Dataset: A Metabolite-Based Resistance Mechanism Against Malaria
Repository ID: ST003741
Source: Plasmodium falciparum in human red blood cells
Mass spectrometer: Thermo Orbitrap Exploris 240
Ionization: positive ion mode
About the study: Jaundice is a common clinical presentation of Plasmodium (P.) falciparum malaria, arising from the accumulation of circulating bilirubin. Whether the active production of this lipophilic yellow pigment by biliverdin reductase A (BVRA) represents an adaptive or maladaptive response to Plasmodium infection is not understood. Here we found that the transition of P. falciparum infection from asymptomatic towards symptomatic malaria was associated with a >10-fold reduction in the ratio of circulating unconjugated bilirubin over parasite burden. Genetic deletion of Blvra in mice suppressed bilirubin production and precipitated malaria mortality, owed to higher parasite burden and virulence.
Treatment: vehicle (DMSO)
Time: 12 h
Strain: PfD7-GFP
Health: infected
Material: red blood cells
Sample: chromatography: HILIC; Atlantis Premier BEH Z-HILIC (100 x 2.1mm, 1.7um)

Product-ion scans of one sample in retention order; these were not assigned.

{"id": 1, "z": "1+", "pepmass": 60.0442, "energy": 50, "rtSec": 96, "mz": [60.0443, 43.0178, 42.0338], "i": [1000, 357, 12]}

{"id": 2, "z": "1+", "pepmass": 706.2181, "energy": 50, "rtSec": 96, "mz": [617.1821, 558.1617, 517.6683, 262.2934, 187.1521], "i": [1000, 960, 523, 449, 461]}

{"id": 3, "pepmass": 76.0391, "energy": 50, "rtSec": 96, "mz": [76.0392, 69.6409, 41.9802], "i": [1000, 394, 389]}

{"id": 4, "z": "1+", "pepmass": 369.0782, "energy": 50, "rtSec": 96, "mz": [212.7168, 85.3152, 68.4748, 58.3462], "i": [1000, 916, 935, 942]}

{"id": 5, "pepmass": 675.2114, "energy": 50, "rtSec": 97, "mz": [617.1819, 558.1710, 499.1503, 498.1463], "i": [771, 1000, 709, 469]}

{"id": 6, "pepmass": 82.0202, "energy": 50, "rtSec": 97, "mz": [82.0200, 76.5657, 73.4695], "i": [1000, 150, 141]}

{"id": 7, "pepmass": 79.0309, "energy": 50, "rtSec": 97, "mz": [63.9976, 62.9898, 62.0184, 61.0105, 46.9949, 42.0337], "i": [1000, 41, 113, 515, 32, 157]}

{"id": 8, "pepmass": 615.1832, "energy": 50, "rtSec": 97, "mz": [615.1830, 557.1622, 556.1703, 555.1641, 498.1503, 497.1551, 496.1500, 495.1441, 483.1285, 482.1323, 481.1255, 480.1208, 468.1116, 467.1079, 466.1031], "i": [1000, 121, 622, 41, 131, 573, 412, 75, 34, 106, 71, 19, 21, 43, 25]}

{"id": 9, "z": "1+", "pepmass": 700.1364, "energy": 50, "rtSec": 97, "mz": [610.1411, 537.1157, 119.9131, 94.8358, 88.5448], "i": [1000, 701, 533, 488, 440]}

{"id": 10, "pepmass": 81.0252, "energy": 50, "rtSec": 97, "mz": [65.9934, 64.9854, 64.0141, 63.0063, 48.9905, 42.0337], "i": [1000, 31, 110, 478, 32, 130]}

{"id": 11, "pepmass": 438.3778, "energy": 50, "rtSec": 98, "mz": [304.1785, 223.8674, 207.9208, 133.0855, 96.0792, 83.9868, 72.9035], "i": [979, 810, 780, 1000, 707, 758, 764]}

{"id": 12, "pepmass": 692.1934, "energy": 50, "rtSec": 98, "mz": [672.2380, 614.1813, 606.4037, 555.1689, 496.1527, 495.1473, 481.1331, 459.4759, 288.0019, 282.2514, 113.0443], "i": [71, 1000, 77, 620, 481, 442, 110, 66, 62, 60, 65]}

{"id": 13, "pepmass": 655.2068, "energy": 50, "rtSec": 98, "mz": [112.1228, 98.0092, 78.6063], "i": [1000, 890, 905]}

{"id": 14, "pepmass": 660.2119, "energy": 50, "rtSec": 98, "mz": [632.1740, 619.7894, 616.1765, 557.1582, 499.1221, 498.1484, 497.1454, 240.9001, 94.8755], "i": [199, 128, 1000, 845, 154, 571, 388, 144, 150]}

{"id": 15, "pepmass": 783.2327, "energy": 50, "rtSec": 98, "mz": [616.1772, 596.4725, 557.1637, 498.1471, 497.1429, 392.9709, 115.9623, 105.0120], "i": [1000, 73, 765, 559, 465, 69, 63, 62]}

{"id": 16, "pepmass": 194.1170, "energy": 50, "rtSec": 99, "mz": [194.1175, 149.5083, 135.0440, 115.1318, 99.6256, 62.1597, 45.1396], "i": [402, 264, 1000, 194, 191, 203, 197]}

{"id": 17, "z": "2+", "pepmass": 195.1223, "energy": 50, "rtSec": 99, "mz": [387.6301, 344.5410, 184.1041, 151.0330, 109.5924, 94.6730, 89.0600, 76.0162, 71.8416, 56.0987], "i": [307, 328, 279, 274, 310, 332, 1000, 305, 272, 281]}

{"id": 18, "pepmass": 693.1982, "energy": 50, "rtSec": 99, "mz": [616.1721, 615.1829, 557.1653, 556.1724, 527.5890, 498.1519, 497.1494, 496.1546, 226.0275], "i": [451, 1000, 294, 573, 185, 296, 549, 543, 194]}

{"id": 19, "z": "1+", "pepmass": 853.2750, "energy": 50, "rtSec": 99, "mz": [619.7336, 616.1760, 557.1625, 498.1494, 497.1439], "i": [88, 1000, 751, 613, 331]}

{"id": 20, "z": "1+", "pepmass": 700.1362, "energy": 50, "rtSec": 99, "mz": [386.8995, 228.4242, 143.3309, 125.0378, 89.9664], "i": [1000, 914, 875, 954, 875]}

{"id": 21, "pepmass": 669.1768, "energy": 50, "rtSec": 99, "mz": [616.1792, 557.1617, 498.1516, 485.2248, 346.7763, 113.8886], "i": [1000, 735, 422, 340, 357, 327]}

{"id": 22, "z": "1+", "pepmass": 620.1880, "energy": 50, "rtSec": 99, "mz": [620.1823, 561.1673, 559.1693, 502.1561, 501.1524, 500.1537, 499.1513, 469.3648, 458.1212, 121.9454, 95.0493, 77.9768], "i": [1000, 488, 192, 441, 307, 417, 249, 98, 99, 100, 135, 94]}

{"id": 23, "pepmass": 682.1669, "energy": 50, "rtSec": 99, "mz": [592.1707, 519.1438, 381.3673, 305.9192, 129.1625], "i": [638, 1000, 437, 473, 399]}

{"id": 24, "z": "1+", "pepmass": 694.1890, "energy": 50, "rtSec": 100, "mz": [616.1751, 557.1626, 498.1494, 497.1414, 483.1263, 482.1170, 468.1050], "i": [1000, 584, 451, 301, 99, 42, 32]}

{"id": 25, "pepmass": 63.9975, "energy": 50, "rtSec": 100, "mz": [52.1474, 49.6515, 46.9948, 45.6682, 42.7710], "i": [955, 965, 1000, 911, 957]}

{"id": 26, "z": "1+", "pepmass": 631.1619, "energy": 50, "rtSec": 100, "mz": [614.1607, 573.1605, 572.1490, 500.1404, 389.8347, 190.9997, 165.8187, 101.0310], "i": [361, 1000, 394, 347, 351, 350, 340, 393]}

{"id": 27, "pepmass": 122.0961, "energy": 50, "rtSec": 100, "mz": [122.0964, 114.3852, 73.1043, 70.1353, 68.1753, 50.5534, 49.5236, 44.3217], "i": [1000, 59, 74, 60, 62, 63, 56, 58]}

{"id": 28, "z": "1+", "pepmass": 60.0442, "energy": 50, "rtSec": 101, "mz": [60.0443, 43.0178, 42.0337], "i": [1000, 354, 13]}

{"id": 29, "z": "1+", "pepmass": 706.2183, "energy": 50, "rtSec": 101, "mz": [617.1807, 477.4398, 445.7398, 341.7747], "i": [1000, 418, 404, 477]}

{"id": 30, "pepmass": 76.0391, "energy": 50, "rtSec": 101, "mz": [76.0394, 46.2310], "i": [1000, 279]}

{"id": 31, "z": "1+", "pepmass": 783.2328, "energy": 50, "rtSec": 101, "mz": [617.1783, 616.1758, 558.1637, 557.1665, 499.1538, 498.1478, 497.1414, 484.1281, 483.1254, 434.9991, 253.2209, 101.0713], "i": [1000, 271, 789, 307, 425, 483, 167, 97, 59, 52, 50, 49]}

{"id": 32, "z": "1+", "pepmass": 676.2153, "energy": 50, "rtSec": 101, "mz": [671.7880, 660.7029, 655.9962, 645.3674, 621.0327, 598.2699, 550.1410, 505.8008, 503.1795, 483.1307, 470.1296, 429.4329, 389.1649, 340.7313, 327.7965, 300.3672, 294.0075, 278.6991, 250.9574, 216.9255, 208.7800, 205.8205, 193.9907, 183.1997, 152.9632, 145.8959, 141.9331, 132.8868, 124.8711, 118.9997, 116.9906, 96.0723, 93.9655, 88.8878, 84.0562, 82.0226], "i": [882, 1000, 1000, 928, 896, 885, 931, 879, 980, 758, 867, 795, 893, 988, 929, 891, 773, 752, 761, 732, 751, 788, 741, 783, 752, 894, 915, 807, 826, 911, 893, 894, 819, 766, 860, 792]}

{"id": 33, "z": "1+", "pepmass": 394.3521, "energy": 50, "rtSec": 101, "mz": [228.4194, 127.8131, 118.1494, 77.5762, 66.5657, 60.5308], "i": [1000, 661, 668, 728, 608, 814]}

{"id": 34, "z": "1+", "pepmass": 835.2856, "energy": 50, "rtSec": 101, "mz": [616.1748, 557.1628, 498.1509, 497.1421, 483.1277, 470.1226, 364.3878, 290.1722, 286.0002, 191.7913, 144.1503, 111.9435], "i": [1000, 890, 592, 373, 142, 64, 54, 51, 52, 51, 55, 55]}

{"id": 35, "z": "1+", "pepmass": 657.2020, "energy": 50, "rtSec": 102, "mz": [616.1796, 557.1623, 498.1486, 497.1369, 263.1461, 172.0475, 83.8887, 71.9995], "i": [1000, 781, 815, 811, 553, 591, 632, 536]}

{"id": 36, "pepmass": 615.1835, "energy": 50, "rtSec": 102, "mz": [615.1833, 557.1616, 556.2814, 556.1702, 555.1670, 498.1501, 497.1558, 496.1500, 495.1432, 483.1293, 482.1328, 481.1263, 480.1187, 467.1099, 466.1054], "i": [1000, 188, 25, 740, 60, 200, 754, 507, 93, 46, 136, 97, 39, 41, 29]}

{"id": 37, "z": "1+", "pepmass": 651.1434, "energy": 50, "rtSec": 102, "mz": [651.1426, 616.1785, 615.1678, 600.1476, 592.1333, 575.6614, 558.9144, 557.1633, 556.1559, 542.1411, 541.1301, 498.1486, 497.1402, 496.1335, 483.1237, 482.1191, 481.1136, 468.0963, 438.8524, 280.2827, 210.1590, 166.0352], "i": [274, 263, 1000, 111, 173, 85, 104, 562, 256, 368, 236, 392, 477, 209, 455, 275, 139, 111, 94, 88, 77, 91]}

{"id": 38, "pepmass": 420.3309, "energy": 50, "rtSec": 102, "mz": [81.3863, 64.0457], "i": [1000, 945]}

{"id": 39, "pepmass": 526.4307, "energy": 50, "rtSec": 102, "mz": [289.6337, 111.9860, 111.3400, 89.0596, 74.8850, 63.7843, 59.3224], "i": [769, 900, 885, 1000, 759, 773, 785]}

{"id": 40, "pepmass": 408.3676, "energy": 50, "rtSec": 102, "mz": [357.5995, 252.1224, 122.5939, 109.2735, 108.4476, 94.7998, 91.6766, 52.3599, 52.0155], "i": [925, 875, 1000, 876, 896, 789, 946, 789, 877]}
